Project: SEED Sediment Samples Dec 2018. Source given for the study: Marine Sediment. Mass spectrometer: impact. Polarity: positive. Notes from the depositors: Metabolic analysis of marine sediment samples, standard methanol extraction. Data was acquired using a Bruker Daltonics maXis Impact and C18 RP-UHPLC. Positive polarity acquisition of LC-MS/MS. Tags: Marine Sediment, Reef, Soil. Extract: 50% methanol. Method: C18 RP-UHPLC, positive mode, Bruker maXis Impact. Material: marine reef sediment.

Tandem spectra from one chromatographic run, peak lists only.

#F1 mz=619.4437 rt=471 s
Ion m/z | intensity [%]
619.4437 | 100.0
558.0209 | 29.6
541.0106 | 5.8
540.0107 | 82.0
478.9922 | 3.3
477.9927 | 34.2
475.9962 | 17.1
457.9872 | 6.1
455.9907 | 12.6
415.9740 | 12.5
413.9790 | 10.1
395.9741 | 3.1
393.9724 | 15.8
351.9625 | 5.9
331.9554 | 8.3
307.2646 | 4.5
289.9441 | 5.1
269.9366 | 4.4

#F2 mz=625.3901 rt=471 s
Ion m/z | intensity [%]
625.3892 | 56.9
623.0358 | 25.6
622.0333 | 100.0
558.0212 | 3.3
541.0117 | 1.9
540.0095 | 12.4
478.9943 | 1.0
477.9917 | 4.2
475.9978 | 2.1
455.9895 | 2.7
415.9735 | 1.6
413.9792 | 2.1
393.9737 | 2.8
351.9619 | 1.1
331.9558 | 1.4
307.2644 | 2.7

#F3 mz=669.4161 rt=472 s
Ion m/z | intensity [%]
669.4178 | 100.0
625.8871 | 6.5
625.3850 | 4.5
604.3773 | 8.6
603.8776 | 21.1
603.3762 | 38.0
307.2618 | 8.9
123.1173 | 3.2

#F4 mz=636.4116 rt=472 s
Ion m/z | intensity [%]
634.4265 | 6.3
634.3809 | 4.7
633.8795 | 9.8
633.3951 | 7.2
611.3611 | 7.7
604.8762 | 7.4
604.3812 | 38.3
603.8783 | 76.3
603.3765 | 100.0
581.3806 | 5.1
567.3410 | 6.0
519.2657 | 12.9
437.2436 | 3.9
308.2549 | 4.0
307.2648 | 30.3
177.1124 | 3.8
133.0878 | 7.7
97.0983 | 3.6

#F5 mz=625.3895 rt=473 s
Ion m/z | intensity [%]
625.3901 | 9.0
623.0369 | 25.6
622.0333 | 100.0
559.0240 | 1.0
558.0217 | 3.7
541.0137 | 2.6
540.0098 | 11.5
477.9922 | 4.7
475.9975 | 2.2
455.9909 | 2.0
415.9730 | 1.4
413.9808 | 1.8
393.9728 | 2.8
351.9635 | 1.4
331.9559 | 1.7
289.9439 | 1.0

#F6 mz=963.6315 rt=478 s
Ion m/z | intensity [%]
963.6307 | 100.0
308.2662 | 1.0
307.2632 | 1.3

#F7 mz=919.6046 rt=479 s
Ion m/z | intensity [%]
919.6045 | 100.0
308.2687 | 0.8
307.2655 | 0.8

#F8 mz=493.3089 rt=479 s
Ion m/z | intensity [%]
493.3086 | 100.0
490.3122 | 3.0
307.2709 | 4.4
196.0919 | 2.1
165.9926 | 2.0
95.0835 | 2.1
81.0696 | 2.6

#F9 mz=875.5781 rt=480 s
Ion m/z | intensity [%]
875.5779 | 100.0

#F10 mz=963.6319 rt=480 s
Ion m/z | intensity [%]
963.6302 | 100.0
877.6064 | 1.5
876.5775 | 4.5
875.5757 | 9.3
833.5625 | 1.4
832.5554 | 10.2
831.5522 | 24.6
635.3246 | 2.4
308.2742 | 1.4
140.0678 | 1.3

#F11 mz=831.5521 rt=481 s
Ion m/z | intensity [%]
831.5521 | 100.0
307.2654 | 0.6

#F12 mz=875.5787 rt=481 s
Ion m/z | intensity [%]
875.5784 | 100.0
308.2691 | 0.6
307.2650 | 0.8

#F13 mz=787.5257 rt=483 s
Ion m/z | intensity [%]
787.5257 | 100.0
307.2654 | 0.5

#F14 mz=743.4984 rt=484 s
Ion m/z | intensity [%]
743.4984 | 100.0

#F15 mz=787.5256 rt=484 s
Ion m/z | intensity [%]
787.5251 | 100.0
785.5215 | 0.6
699.4722 | 1.2
655.4469 | 0.8
308.2699 | 0.6
307.2638 | 1.1

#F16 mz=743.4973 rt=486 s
Ion m/z | intensity [%]
743.4976 | 100.0
591.3788 | 0.6
309.2771 | 0.8
308.2649 | 1.1

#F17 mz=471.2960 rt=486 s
Ion m/z | intensity [%]
471.2959 | 100.0
469.3073 | 14.1
244.0806 | 16.9

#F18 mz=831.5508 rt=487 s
Ion m/z | intensity [%]
831.5511 | 100.0

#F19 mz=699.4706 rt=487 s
Ion m/z | intensity [%]
699.4717 | 100.0
697.4583 | 1.6
697.3846 | 1.0
670.4260 | 1.2
569.3622 | 2.3
548.3450 | 1.3
356.2068 | 1.0
309.2744 | 2.2
307.2666 | 1.0
304.2614 | 1.4
283.2690 | 1.4
133.0852 | 1.2

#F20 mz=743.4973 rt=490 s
Ion m/z | intensity [%]
743.4979 | 100.0

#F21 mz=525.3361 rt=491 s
Ion m/z | intensity [%]
525.3355 | 48.1
523.3646 | 100.0
523.2862 | 1.3
284.2681 | 1.7
283.2638 | 8.3

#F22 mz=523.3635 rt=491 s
Ion m/z | intensity [%]
523.3631 | 100.0
284.2715 | 1.3
283.2638 | 5.4
109.1040 | 0.8

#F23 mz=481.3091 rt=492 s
Ion m/z | intensity [%]
481.3086 | 100.0
479.3375 | 43.4
479.2762 | 1.2
478.8008 | 1.1
478.2996 | 1.0
285.2728 | 0.6
284.2672 | 4.3
283.2643 | 26.8
218.0978 | 0.7
174.0705 | 0.6
135.1138 | 0.5
133.0853 | 1.4
95.0850 | 1.1
89.0595 | 1.9

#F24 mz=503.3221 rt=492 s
Ion m/z | intensity [%]
503.3215 | 100.0
501.3783 | 4.3
307.2641 | 2.0
284.2671 | 4.0
283.2653 | 11.5
133.0865 | 1.6

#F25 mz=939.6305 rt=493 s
Ion m/z | intensity [%]
939.6298 | 100.0
935.6927 | 0.5
284.2673 | 1.6
283.2627 | 2.8

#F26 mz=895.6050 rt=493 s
Ion m/z | intensity [%]
895.6039 | 100.0
284.2698 | 1.2
283.2639 | 1.0

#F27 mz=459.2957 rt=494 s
Ion m/z | intensity [%]
459.2946 | 100.0
457.2976 | 4.4
456.2853 | 8.4
284.2661 | 13.4
283.2631 | 32.9
218.0981 | 5.6
196.0843 | 9.5

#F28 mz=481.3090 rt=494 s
Ion m/z | intensity [%]
481.3053 | 28.2
479.3367 | 100.0
284.2673 | 4.7
283.2603 | 10.1
125.0949 | 3.9

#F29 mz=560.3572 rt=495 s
Ion m/z | intensity [%]
560.3557 | 100.0
310.2826 | 2.9
309.2792 | 9.9
307.2629 | 1.1
89.0591 | 0.6

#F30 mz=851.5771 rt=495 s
Ion m/z | intensity [%]
851.5768 | 100.0
284.2675 | 0.9
283.2634 | 1.0
